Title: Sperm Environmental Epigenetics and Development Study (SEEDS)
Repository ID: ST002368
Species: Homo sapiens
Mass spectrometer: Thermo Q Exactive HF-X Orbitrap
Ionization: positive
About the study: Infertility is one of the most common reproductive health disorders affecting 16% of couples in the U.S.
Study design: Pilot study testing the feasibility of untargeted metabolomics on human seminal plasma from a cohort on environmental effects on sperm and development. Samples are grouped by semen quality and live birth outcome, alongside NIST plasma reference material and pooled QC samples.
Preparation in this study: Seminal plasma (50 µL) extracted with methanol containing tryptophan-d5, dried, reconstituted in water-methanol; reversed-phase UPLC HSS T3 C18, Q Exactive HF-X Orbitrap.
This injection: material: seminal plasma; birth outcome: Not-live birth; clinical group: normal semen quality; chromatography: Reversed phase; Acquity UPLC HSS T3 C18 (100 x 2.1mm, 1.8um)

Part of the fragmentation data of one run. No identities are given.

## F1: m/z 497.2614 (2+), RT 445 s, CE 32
72.0809 = 8%, 84.0809 = 19%, 86.0966 = 5%, 110.0720 = 3%, 112.1121 = 3%, 128.0713 = 3%, 129.1029 = 5%, 140.0706 = 12%, 155.1188 = 4%, 181.0973 = 4%, 435.3239 = 5%, 461.3006 = 7%, 462.2870 = 12%, 479.3120 = 100%, 594.3394 = 4%, 722.3982 = 5%

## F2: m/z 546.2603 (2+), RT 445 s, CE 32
84.0444 = 7%, 84.0810 = 7%, 86.0964 = 16%, 88.0393 = 6%, 110.0716 = 10%, 120.0812 = 100%, 121.0839 = 5%, 129.1022 = 15%, 136.0760 = 10%, 173.1287 = 21%, 201.1237 = 6%, 249.1236 = 11%, 267.1337 = 23%, 356.6567 = 7%, 390.6839 = 5%, 399.1986 = 33%, 399.7017 = 9%, 413.1962 = 9%, 472.7349 = 6%, 501.2030 = 11%, 537.2582 = 13%, 587.2499 = 7%, 615.2486 = 40%, 616.2505 = 9%, 719.8818 = 15%, 797.3939 = 14%, 825.3853 = 33%, 826.3828 = 10%

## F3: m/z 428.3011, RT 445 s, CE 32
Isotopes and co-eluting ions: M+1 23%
110.0714 = 9%, 114.8621 = 6%, 268.1869 = 8%, 275.8640 = 7%, 396.2730 = 22%, 428.3050 = 100%

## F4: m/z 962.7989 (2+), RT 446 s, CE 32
136.0766 = 77%, 138.0551 = 56%, 147.0777 = 100%, 155.0913 = 32%, 161.0919 = 40%, 189.0866 = 33%, 209.0982 = 58%, 221.1008 = 39%, 226.1206 = 60%, 244.7803 = 31%, 245.0767 = 48%, 248.1138 = 49%, 249.0990 = 76%, 266.1232 = 69%, 302.8031 = 37%, 306.1605 = 36%, 549.2510 = 36%, 614.2921 = 31%, 666.2606 = 82%, 936.4818 = 61%, 941.4553 = 38%, 948.4206 = 53%, 948.8254 = 49%, 952.7775 = 50%, 956.0987 = 47%, 956.5005 = 51%, 1111.5410 = 34%, 1544.3943 = 33%

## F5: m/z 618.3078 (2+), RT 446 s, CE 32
86.0964 = 92%, 101.0707 = 22%, 102.0556 = 13%, 109.5623 = 13%, 110.0711 = 100%, 120.0813 = 47%, 122.0744 = 13%, 129.1026 = 74%, 136.0752 = 71%, 147.0790 = 13%, 189.6950 = 14%, 217.0847 = 16%, 245.0789 = 40%, 413.2414 = 14%, 443.1663 = 16%, 471.2467 = 14%, 561.2906 = 15%, 600.2928 = 15%, 609.2715 = 31%, 609.7685 = 16%, 667.3099 = 23%

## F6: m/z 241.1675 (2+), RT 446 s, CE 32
51.9019 = 6%, 62.6962 = 8%, 65.7962 = 6%, 183.9118 = 100%, 188.1185 = 11%, 196.9223 = 10%, 201.9239 = 30%, 203.9370 = 10%, 210.9902 = 12%, 211.0306 = 9%, 219.9347 = 12%, 223.1591 = 27%, 226.9234 = 14%, 227.0190 = 41%, 227.9385 = 38%, 229.0017 = 50%, 229.9202 = 11%, 243.0204 = 21%, 259.0475 = 10%, 299.4859 = 8%

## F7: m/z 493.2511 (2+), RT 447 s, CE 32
70.0651 = 11%, 72.0809 = 100%, 88.0396 = 13%, 113.0710 = 33%, 114.0550 = 15%, 141.0661 = 9%, 152.0708 = 11%, 187.1071 = 13%, 195.1132 = 14%, 212.1394 = 97%, 213.1216 = 10%, 215.1025 = 9%, 239.1498 = 14%, 240.1346 = 47%, 241.1311 = 11%, 251.1395 = 14%, 259.0942 = 8%, 403.2297 = 8%, 416.1758 = 11%, 433.2064 = 8%, 463.2151 = 18%, 532.2736 = 75%, 533.2744 = 12%, 647.3019 = 42%, 648.3019 = 10%, 746.3688 = 62%, 747.3735 = 19%, 855.4215 = 11%

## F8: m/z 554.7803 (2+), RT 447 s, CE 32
83.0604 = 8%, 84.0443 = 51%, 84.0808 = 34%, 86.0964 = 79%, 101.0713 = 13%, 102.0550 = 13%, 110.0714 = 100%, 120.0812 = 70%, 129.1025 = 69%, 133.0623 = 8%, 136.0757 = 32%, 181.0607 = 7%, 185.1662 = 7%, 199.1798 = 9%, 201.1237 = 7%, 217.0801 = 24%, 226.1191 = 11%, 244.1338 = 22%, 245.0777 = 57%, 249.1002 = 7%, 358.1619 = 24%, 359.1628 = 8%, 376.1863 = 9%, 539.2415 = 11%, 580.7980 = 10%, 604.8156 = 9%, 605.3227 = 7%, 638.3140 = 14%

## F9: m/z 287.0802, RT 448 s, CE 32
110.0711 = 34%, 218.8685 = 38%, 220.8851 = 60%, 246.1551 = 100%, 255.1601 = 35%, 269.1573 = 99%, 278.1663 = 29%

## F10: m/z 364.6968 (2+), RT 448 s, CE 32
84.0804 = 18%, 86.0955 = 13%, 110.0709 = 46%, 135.5301 = 13%, 136.0754 = 48%, 154.2391 = 14%, 195.0861 = 28%, 336.9310 = 36%, 347.1826 = 100%, 554.2761 = 14%

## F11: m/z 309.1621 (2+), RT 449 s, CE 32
84.0451 = 18%, 84.0807 = 23%, 110.0718 = 62%, 156.0774 = 100%, 163.0734 = 42%, 169.0479 = 37%, 190.8737 = 48%, 206.8685 = 34%, 208.8848 = 67%, 218.8689 = 76%, 236.8799 = 22%, 258.0761 = 21%, 262.8927 = 96%, 268.1737 = 24%, 286.1679 = 18%, 302.8014 = 33%

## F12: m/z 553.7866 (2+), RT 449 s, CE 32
83.0609 = 6%, 84.0445 = 43%, 84.0809 = 23%, 86.0967 = 60%, 88.0398 = 5%, 101.0719 = 13%, 102.0551 = 10%, 110.0715 = 100%, 116.0713 = 5%, 120.0810 = 61%, 129.1028 = 32%, 136.0755 = 22%, 185.1651 = 7%, 201.1245 = 7%, 212.1036 = 5%, 217.0834 = 7%, 245.0787 = 10%, 358.1631 = 9%, 367.2036 = 6%, 395.2016 = 6%, 613.2974 = 7%, 653.3277 = 6%, 671.0481 = 5%, 694.8263 = 6%, 695.3377 = 10%, 741.3792 = 6%, 744.3862 = 7%, 744.8785 = 6%

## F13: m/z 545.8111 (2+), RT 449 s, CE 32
86.0965 = 8%, 87.0554 = 9%, 115.0868 = 5%, 120.0813 = 100%, 183.1495 = 6%, 185.0560 = 6%, 249.1235 = 11%, 255.1084 = 5%, 267.1339 = 30%, 348.1404 = 6%, 356.6542 = 8%, 358.1859 = 5%, 386.1766 = 6%, 390.6854 = 10%, 399.1990 = 56%, 399.6981 = 6%, 404.6827 = 6%, 413.1957 = 16%, 472.7330 = 10%, 486.7308 = 8%, 501.2066 = 9%, 537.2574 = 9%, 545.8112 = 7%, 568.3192 = 6%, 598.2218 = 8%, 615.2497 = 26%, 797.3933 = 10%, 825.3868 = 34%

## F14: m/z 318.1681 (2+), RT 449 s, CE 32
110.0710 = 74%, 156.0770 = 100%, 159.0922 = 83%, 202.8732 = 48%, 218.8690 = 67%, 220.8833 = 51%, 295.1858 = 59%, 301.1546 = 76%

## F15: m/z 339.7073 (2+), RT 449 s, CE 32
70.0652 = 15%, 81.0687 = 14%, 84.0805 = 18%, 100.1121 = 100%, 167.0344 = 18%, 256.1872 = 17%, 265.1948 = 15%, 267.1190 = 14%, 288.1904 = 40%, 288.6922 = 21%, 339.7043 = 36%

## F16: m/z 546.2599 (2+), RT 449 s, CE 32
86.0964 = 8%, 87.0553 = 10%, 115.0867 = 5%, 120.0812 = 100%, 121.0841 = 5%, 185.0557 = 5%, 249.1236 = 11%, 255.1079 = 5%, 267.1337 = 32%, 348.1396 = 6%, 356.6527 = 10%, 386.1794 = 6%, 390.6858 = 9%, 399.1984 = 52%, 399.7000 = 15%, 404.6836 = 7%, 413.1954 = 13%, 472.7332 = 12%, 473.2222 = 5%, 486.7315 = 8%, 501.2065 = 7%, 537.2540 = 10%, 598.2240 = 8%, 615.2482 = 27%, 616.2581 = 5%, 797.3898 = 9%, 825.3872 = 32%, 826.3862 = 9%

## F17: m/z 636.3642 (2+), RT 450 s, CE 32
101.0710 = 71%, 102.0551 = 31%, 110.0714 = 69%, 129.1022 = 55%, 130.0499 = 100%, 147.0770 = 93%, 147.1125 = 17%, 185.1648 = 94%, 212.1020 = 17%, 213.1598 = 50%, 226.1198 = 18%, 231.0981 = 23%, 242.1485 = 14%, 259.0919 = 19%, 261.1558 = 43%, 341.2202 = 18%, 360.1383 = 15%, 360.2260 = 38%, 459.2974 = 22%, 521.2839 = 41%, 521.7808 = 17%, 530.2892 = 23%, 627.3525 = 17%, 636.3622 = 20%, 830.4621 = 15%, 931.5072 = 45%, 932.5126 = 15%, 1059.5719 = 25%

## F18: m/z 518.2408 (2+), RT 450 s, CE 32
74.0601 = 29%, 84.0445 = 24%, 86.0965 = 26%, 102.0550 = 19%, 105.0661 = 44%, 112.0873 = 25%, 120.0814 = 17%, 159.0923 = 27%, 171.0763 = 30%, 188.0708 = 88%, 189.0878 = 19%, 200.0554 = 29%, 203.0665 = 61%, 205.0970 = 56%, 231.0976 = 20%, 241.0820 = 19%, 258.1076 = 17%, 304.1100 = 31%, 457.2059 = 24%, 474.2831 = 27%, 509.2355 = 51%, 509.7375 = 22%, 518.2386 = 85%, 603.3259 = 81%, 604.3315 = 17%, 732.3700 = 100%, 733.3679 = 34%, 833.4133 = 37%

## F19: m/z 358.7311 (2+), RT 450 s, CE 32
56.0499 = 4%, 74.0602 = 17%, 84.0444 = 7%, 84.0810 = 10%, 86.0965 = 39%, 101.0711 = 11%, 129.1025 = 15%, 130.0865 = 11%, 142.1229 = 6%, 143.1183 = 5%, 147.1130 = 21%, 169.1330 = 4%, 187.1443 = 100%, 188.1477 = 7%, 197.1292 = 6%, 215.1393 = 33%, 243.1337 = 14%, 260.1970 = 17%, 358.7335 = 4%, 373.2825 = 4%, 484.3116 = 7%, 502.3239 = 27%, 503.3265 = 6%, 615.4032 = 4%

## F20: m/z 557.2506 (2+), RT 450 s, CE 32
84.0441 = 3%, 84.0806 = 4%, 86.0960 = 5%, 87.0544 = 2%, 110.0711 = 7%, 120.0814 = 8%, 129.1024 = 3%, 136.0754 = 2%, 185.0916 = 2%, 252.0567 = 5%, 367.0851 = 3%, 385.2035 = 2%, 411.7101 = 2%, 442.7168 = 14%, 443.2140 = 5%, 449.7023 = 2%, 498.2104 = 2%, 500.2276 = 4%, 506.7266 = 5%, 526.2499 = 2%, 538.3484 = 11%, 539.3567 = 6%, 548.2487 = 3%, 548.7413 = 13%, 549.2359 = 6%, 557.2501 = 100%, 747.4123 = 2%, 862.4309 = 3%

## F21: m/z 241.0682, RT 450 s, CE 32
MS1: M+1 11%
84.9594 = 7%, 159.0662 = 26%, 181.0474 = 99%, 183.9120 = 43%, 201.9245 = 14%, 210.9878 = 6%, 211.0287 = 8%, 223.1610 = 20%, 227.0211 = 30%, 227.9396 = 15%, 229.0011 = 38%, 241.0666 = 100%

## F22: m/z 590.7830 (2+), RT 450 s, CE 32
84.0446 = 6%, 86.0965 = 8%, 110.0714 = 32%, 113.0709 = 16%, 114.0556 = 6%, 141.0661 = 6%, 152.0709 = 6%, 156.0770 = 33%, 195.1147 = 6%, 201.1238 = 6%, 212.1394 = 50%, 229.1183 = 6%, 240.1345 = 31%, 241.1315 = 7%, 532.2733 = 6%, 538.7543 = 7%, 547.2695 = 6%, 560.2768 = 7%, 568.7887 = 100%, 569.2892 = 49%, 590.7859 = 11%, 669.3331 = 12%, 760.3853 = 8%, 798.3733 = 22%, 799.3731 = 8%, 897.4431 = 34%, 898.4489 = 11%, 981.5082 = 6%

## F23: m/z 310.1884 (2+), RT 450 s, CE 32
50.4394 = 10%, 57.6906 = 11%, 77.2642 = 11%, 86.0966 = 81%, 110.0716 = 46%, 146.9731 = 12%, 148.2891 = 11%, 156.0764 = 100%, 251.1504 = 12%, 263.9038 = 13%, 269.1616 = 40%, 287.1786 = 20%, 291.6810 = 12%, 292.1783 = 42%, 292.6774 = 14%, 296.9140 = 25%, 297.1849 = 24%, 301.1826 = 17%, 315.1942 = 27%, 470.2630 = 25%, 488.2799 = 20%

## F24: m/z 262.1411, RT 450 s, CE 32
64.0485 = 4%, 84.9603 = 11%, 91.1175 = 4%, 114.9968 = 4%, 174.9023 = 9%, 248.9060 = 8%, 248.9641 = 5%, 262.1401 = 100%

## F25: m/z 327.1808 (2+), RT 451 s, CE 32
86.9812 = 21%, 98.9848 = 100%, 110.0713 = 36%, 119.0507 = 26%, 120.0801 = 56%, 123.0441 = 40%, 147.0448 = 28%, 156.0786 = 38%, 276.6732 = 27%, 281.1725 = 34%, 304.1757 = 54%, 313.2059 = 29%, 318.1824 = 28%, 327.1761 = 84%

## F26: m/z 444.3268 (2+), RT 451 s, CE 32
72.0808 = 5%, 72.9472 = 4%, 80.9765 = 4%, 81.0706 = 4%, 84.0810 = 16%, 85.4841 = 4%, 98.0956 = 6%, 107.0854 = 4%, 110.0717 = 9%, 112.1123 = 32%, 122.0717 = 7%, 125.0953 = 4%, 129.1387 = 8%, 138.1037 = 9%, 151.2080 = 4%, 152.2976 = 4%, 185.1315 = 6%, 201.9034 = 4%, 204.0064 = 3%, 426.2060 = 10%, 426.3234 = 7%, 426.8072 = 10%, 434.8143 = 8%, 435.3212 = 34%, 435.8159 = 14%, 444.3243 = 100%

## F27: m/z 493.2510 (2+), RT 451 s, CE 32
72.0813 = 34%, 84.0438 = 21%, 84.0807 = 63%, 86.0963 = 62%, 88.0405 = 20%, 110.0712 = 100%, 113.0718 = 22%, 129.1023 = 34%, 136.0750 = 24%, 156.0767 = 48%, 158.9983 = 23%, 177.1025 = 39%, 191.4225 = 22%, 201.1226 = 61%, 212.1402 = 22%, 302.7911 = 21%, 461.2984 = 48%, 484.7977 = 33%, 532.2736 = 28%

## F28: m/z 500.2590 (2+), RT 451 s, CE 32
70.0653 = 11%, 72.0809 = 92%, 88.0394 = 14%, 112.0870 = 8%, 113.0711 = 32%, 114.0552 = 14%, 141.0662 = 8%, 152.0714 = 10%, 183.1132 = 10%, 195.1134 = 15%, 201.1238 = 14%, 212.1395 = 100%, 213.1202 = 11%, 229.1197 = 11%, 239.1507 = 8%, 240.1344 = 55%, 241.1315 = 11%, 251.1407 = 12%, 416.1794 = 8%, 433.2041 = 8%, 470.2231 = 10%, 500.2639 = 7%, 532.2715 = 31%, 661.3145 = 41%, 662.3171 = 7%, 760.3849 = 76%, 761.3881 = 22%, 869.4343 = 10%

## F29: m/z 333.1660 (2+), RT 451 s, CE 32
79.0543 = 9%, 81.0698 = 11%, 86.0965 = 38%, 88.0395 = 19%, 110.0712 = 54%, 131.0859 = 14%, 141.0677 = 12%, 145.1015 = 14%, 155.0865 = 11%, 156.0770 = 93%, 157.1035 = 19%, 159.1173 = 10%, 169.1017 = 19%, 171.1171 = 15%, 181.1009 = 10%, 183.1169 = 23%, 187.1121 = 12%, 199.1112 = 10%, 201.1239 = 100%, 205.1217 = 9%, 259.1703 = 22%, 261.1658 = 10%, 279.1764 = 16%, 280.6446 = 12%, 297.1854 = 37%, 315.1963 = 60%, 315.6494 = 11%, 437.2128 = 58%

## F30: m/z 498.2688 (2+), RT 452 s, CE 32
70.0284 = 15%, 72.0810 = 100%, 84.0444 = 17%, 84.0806 = 24%, 86.0963 = 26%, 88.0395 = 11%, 101.0707 = 12%, 110.0710 = 18%, 127.0503 = 10%, 129.1026 = 29%, 130.0498 = 9%, 145.0606 = 11%, 173.0576 = 12%, 201.1246 = 24%, 226.1178 = 29%, 244.1288 = 19%, 272.1258 = 16%, 352.2457 = 10%, 412.2383 = 12%, 480.3012 = 21%, 489.2499 = 12%, 574.3449 = 13%, 596.3604 = 36%, 597.3510 = 11%, 609.3569 = 8%, 707.3872 = 23%, 724.4146 = 62%, 725.3936 = 14%

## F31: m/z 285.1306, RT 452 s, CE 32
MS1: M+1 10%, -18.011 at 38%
70.0116 = 35%, 81.0709 = 38%, 123.0421 = 91%, 137.0567 = 48%, 197.0778 = 100%, 211.0983 = 44%

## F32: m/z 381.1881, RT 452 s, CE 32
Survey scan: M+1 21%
91.0672 = 2%, 302.7995 = 3%, 345.1188 = 4%, 363.1440 = 2%, 381.1909 = 100%

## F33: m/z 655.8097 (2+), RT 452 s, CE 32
93.0449 = 4%, 101.0715 = 8%, 102.0552 = 5%, 110.0715 = 100%, 111.0744 = 6%, 120.0813 = 27%, 125.0712 = 5%, 129.1024 = 20%, 136.0758 = 22%, 147.0778 = 3%, 153.0636 = 3%, 170.0928 = 5%, 195.0859 = 9%, 201.1247 = 7%, 209.1400 = 5%, 213.0971 = 4%, 237.1263 = 11%, 245.0782 = 4%, 281.1273 = 4%, 402.1800 = 5%, 525.2209 = 6%, 602.2985 = 6%, 638.3054 = 4%, 646.7984 = 3%, 647.3055 = 5%, 651.9100 = 4%, 655.8118 = 19%, 785.3845 = 3%

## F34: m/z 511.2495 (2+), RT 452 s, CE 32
72.0809 = 20%, 74.0600 = 9%, 84.0444 = 66%, 84.0808 = 26%, 86.0965 = 100%, 88.0395 = 10%, 101.0709 = 14%, 102.0550 = 21%, 110.0714 = 57%, 120.0808 = 50%, 129.1023 = 33%, 136.0757 = 37%, 181.0619 = 7%, 185.1653 = 15%, 195.0865 = 16%, 199.1803 = 12%, 217.0822 = 10%, 227.1744 = 7%, 245.0768 = 16%, 379.2020 = 9%, 495.7505 = 9%, 496.2594 = 11%, 533.9554 = 7%, 534.2915 = 8%, 694.3599 = 10%, 694.8481 = 7%, 743.9073 = 7%, 744.3905 = 6%

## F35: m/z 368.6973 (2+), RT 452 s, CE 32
79.0542 = 11%, 81.0697 = 10%, 93.0698 = 9%, 97.0646 = 11%, 101.0594 = 7%, 115.0754 = 10%, 131.0854 = 10%, 145.1010 = 13%, 157.1019 = 7%, 169.1015 = 12%, 171.1163 = 10%, 183.1168 = 12%, 185.1357 = 7%, 187.1114 = 13%, 195.1179 = 8%, 199.1130 = 10%, 201.1289 = 10%, 205.1221 = 10%, 209.1299 = 8%, 219.1362 = 12%, 235.1449 = 7%, 261.1642 = 11%, 271.1703 = 9%, 297.1864 = 30%, 315.1948 = 30%, 333.2065 = 39%, 350.2017 = 100%, 351.2084 = 19%

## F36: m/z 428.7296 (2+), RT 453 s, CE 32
70.0654 = 11%, 72.0808 = 100%, 86.0966 = 5%, 88.0397 = 10%, 113.0713 = 29%, 114.0553 = 16%, 141.0659 = 9%, 152.0713 = 16%, 175.1193 = 6%, 187.1084 = 13%, 195.1139 = 13%, 212.1397 = 68%, 215.1001 = 5%, 239.1506 = 10%, 240.1341 = 30%, 251.1385 = 17%, 256.1751 = 6%, 274.1871 = 24%, 287.1343 = 16%, 383.1716 = 9%, 398.6942 = 24%, 399.2017 = 10%, 403.2303 = 79%, 404.2358 = 10%, 518.2578 = 33%, 617.3262 = 47%, 618.3195 = 10%, 726.3740 = 9%

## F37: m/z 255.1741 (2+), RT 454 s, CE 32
67.0549 = 2%, 84.9596 = 3%, 95.0855 = 3%, 99.0807 = 2%, 129.0701 = 4%, 143.0843 = 2%, 145.1009 = 3%, 155.0861 = 3%, 169.1020 = 4%, 171.1172 = 9%, 181.1016 = 6%, 183.1168 = 2%, 185.1324 = 4%, 195.1169 = 8%, 197.1320 = 14%, 199.1117 = 4%, 209.1317 = 4%, 211.1492 = 5%, 225.0441 = 3%, 227.0214 = 3%, 227.1837 = 3%, 237.1632 = 32%, 237.2136 = 3%, 237.6602 = 2%, 240.9379 = 4%, 241.0383 = 7%, 246.1659 = 3%, 255.1749 = 100%

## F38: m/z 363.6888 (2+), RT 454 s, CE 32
80.8036 = 27%, 90.2304 = 28%, 110.0715 = 88%, 136.0766 = 100%, 137.3330 = 30%, 165.0529 = 38%, 195.0883 = 88%, 255.4977 = 27%, 336.6712 = 58%, 345.1439 = 28%, 376.1607 = 59%, 484.3232 = 40%

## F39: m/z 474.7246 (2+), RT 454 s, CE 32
70.0653 = 16%, 74.0602 = 15%, 84.0441 = 31%, 86.0962 = 24%, 88.0394 = 24%, 102.0549 = 31%, 112.0868 = 15%, 126.0549 = 25%, 129.0662 = 12%, 129.1027 = 10%, 144.0656 = 100%, 159.0925 = 23%, 171.0763 = 17%, 188.0709 = 64%, 189.0871 = 100%, 199.0712 = 33%, 205.0981 = 40%, 213.0866 = 10%, 217.0822 = 44%, 241.0821 = 14%, 269.1243 = 11%, 417.2159 = 10%, 442.7172 = 11%, 465.7173 = 21%, 603.3251 = 62%, 604.3219 = 13%, 732.3676 = 72%, 733.3677 = 29%

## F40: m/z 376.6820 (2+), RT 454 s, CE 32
67.0834 = 5%, 86.0965 = 47%, 88.0391 = 14%, 102.9476 = 5%, 110.0716 = 46%, 112.1122 = 11%, 114.0556 = 7%, 141.0667 = 6%, 156.0770 = 100%, 156.1038 = 11%, 157.0812 = 5%, 158.0931 = 8%, 166.0850 = 8%, 186.0876 = 8%, 195.0901 = 6%, 209.1285 = 10%, 227.1397 = 21%, 253.1174 = 13%, 269.1624 = 10%, 271.1281 = 25%, 324.1589 = 7%, 340.2016 = 7%, 429.1829 = 5%, 437.2173 = 6%, 454.2393 = 20%

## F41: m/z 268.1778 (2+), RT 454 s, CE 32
69.0693 = 6%, 70.0653 = 10%, 73.4112 = 5%, 76.9924 = 5%, 85.4086 = 5%, 114.1030 = 11%, 123.0424 = 8%, 172.1284 = 10%, 181.1347 = 23%, 192.2043 = 6%, 194.1221 = 6%, 215.6964 = 6%, 228.1731 = 29%, 228.6733 = 6%, 237.1790 = 19%, 241.1610 = 8%, 245.2915 = 5%, 250.1676 = 100%, 250.6690 = 29%, 259.1730 = 40%, 259.6722 = 12%, 302.7601 = 6%

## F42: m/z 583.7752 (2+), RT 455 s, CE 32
86.0964 = 7%, 110.0715 = 35%, 113.0711 = 17%, 114.0550 = 6%, 152.0710 = 5%, 156.0771 = 33%, 187.1093 = 7%, 195.1134 = 8%, 212.1393 = 53%, 239.1502 = 7%, 240.1344 = 28%, 241.1328 = 6%, 531.7485 = 7%, 532.2689 = 14%, 540.2567 = 5%, 553.2661 = 8%, 561.7804 = 100%, 562.2811 = 47%, 583.7747 = 8%, 647.2956 = 5%, 669.3289 = 21%, 670.3454 = 7%, 746.3600 = 5%, 784.3572 = 23%, 785.3552 = 7%, 883.4299 = 30%, 884.4261 = 10%, 967.4658 = 6%

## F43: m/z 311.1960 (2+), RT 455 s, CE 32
69.0702 = 12%, 72.9367 = 8%, 110.0719 = 36%, 118.8893 = 10%, 127.4730 = 10%, 208.8828 = 13%, 218.8718 = 13%, 225.0463 = 13%, 236.8762 = 11%, 255.6753 = 41%, 256.1859 = 16%, 264.6845 = 29%, 265.1937 = 13%, 278.6165 = 11%, 278.6792 = 52%, 279.1876 = 21%, 287.6862 = 100%, 288.1948 = 57%, 288.6958 = 11%, 296.9178 = 33%, 301.6870 = 16%, 302.1888 = 12%, 302.7787 = 9%, 508.9506 = 10%

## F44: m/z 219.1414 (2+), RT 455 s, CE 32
84.9597 = 6%, 99.0809 = 3%, 132.0787 = 12%, 147.0842 = 6%, 153.0844 = 14%, 155.0385 = 6%, 156.9924 = 6%, 161.0126 = 8%, 172.9833 = 3%, 173.0125 = 10%, 173.0505 = 13%, 175.0016 = 8%, 187.0014 = 31%, 188.9706 = 4%, 190.9954 = 14%, 191.0584 = 11%, 201.0471 = 14%, 201.1310 = 11%, 204.9688 = 5%, 205.0123 = 100%, 206.9814 = 10%, 210.1372 = 10%, 219.1407 = 7%

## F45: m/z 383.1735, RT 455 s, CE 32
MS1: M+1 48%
60.0544 = 19%, 72.0816 = 20%, 110.0722 = 25%, 218.1902 = 21%, 220.8867 = 22%, 278.9426 = 21%, 303.1251 = 32%, 321.1388 = 25%, 365.1642 = 100%

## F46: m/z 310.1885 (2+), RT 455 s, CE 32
69.0699 = 7%, 81.0700 = 3%, 109.0638 = 3%, 110.0715 = 23%, 156.0782 = 4%, 212.1413 = 4%, 246.1739 = 5%, 255.1782 = 41%, 255.6775 = 15%, 256.1812 = 3%, 263.8998 = 3%, 264.1839 = 23%, 264.6852 = 9%, 269.1744 = 3%, 278.1808 = 41%, 278.6800 = 18%, 287.1861 = 84%, 287.6871 = 23%, 288.1927 = 3%, 296.9160 = 3%, 300.6751 = 8%, 301.1829 = 21%, 301.6825 = 7%, 310.1897 = 100%, 332.2228 = 6%, 400.2884 = 4%, 464.3000 = 3%

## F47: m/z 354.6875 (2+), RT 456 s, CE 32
73.6935 = 18%, 86.0960 = 26%, 110.0708 = 54%, 112.1131 = 33%, 156.0770 = 100%, 167.0959 = 17%, 178.0581 = 14%, 195.0875 = 31%, 227.1388 = 50%, 336.1340 = 14%, 376.1566 = 16%

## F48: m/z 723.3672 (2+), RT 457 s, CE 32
101.0715 = 12%, 102.0541 = 7%, 110.0713 = 100%, 120.0815 = 20%, 129.1022 = 27%, 130.0496 = 6%, 136.0754 = 27%, 147.0766 = 5%, 156.0774 = 8%, 185.1647 = 8%, 201.1255 = 9%, 209.1002 = 5%, 242.1550 = 5%, 251.1503 = 8%, 277.9933 = 5%, 282.1222 = 5%, 381.1696 = 11%, 589.1011 = 6%, 610.3054 = 6%, 717.0406 = 8%, 723.3707 = 24%, 829.3802 = 7%

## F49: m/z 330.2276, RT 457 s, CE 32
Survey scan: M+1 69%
60.0632 = 6%, 60.0812 = 8%, 85.0285 = 72%, 109.1019 = 8%, 133.1025 = 7%, 151.1137 = 10%, 215.8736 = 7%, 253.1448 = 11%, 315.8861 = 8%, 330.2293 = 100%

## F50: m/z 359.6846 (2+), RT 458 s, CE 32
74.0601 = 12%, 84.0447 = 7%, 86.0965 = 100%, 87.1003 = 3%, 102.0552 = 4%, 119.0816 = 13%, 132.1021 = 49%, 195.0770 = 6%, 230.1139 = 18%, 244.0926 = 4%, 245.0758 = 5%, 328.1172 = 4%, 345.1405 = 12%, 474.1828 = 9%

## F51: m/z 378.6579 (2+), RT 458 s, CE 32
74.0601 = 6%, 84.0445 = 4%, 86.0965 = 75%, 132.1023 = 4%, 220.5589 = 4%, 241.0606 = 5%, 264.1046 = 4%, 267.0763 = 15%, 300.1031 = 30%, 300.6049 = 4%, 322.1159 = 8%, 322.6161 = 3%, 339.1344 = 13%, 339.6261 = 4%, 356.6448 = 100%, 357.1482 = 26%, 378.6579 = 46%, 440.1084 = 3%, 468.1006 = 4%, 599.1971 = 10%, 643.2219 = 3%
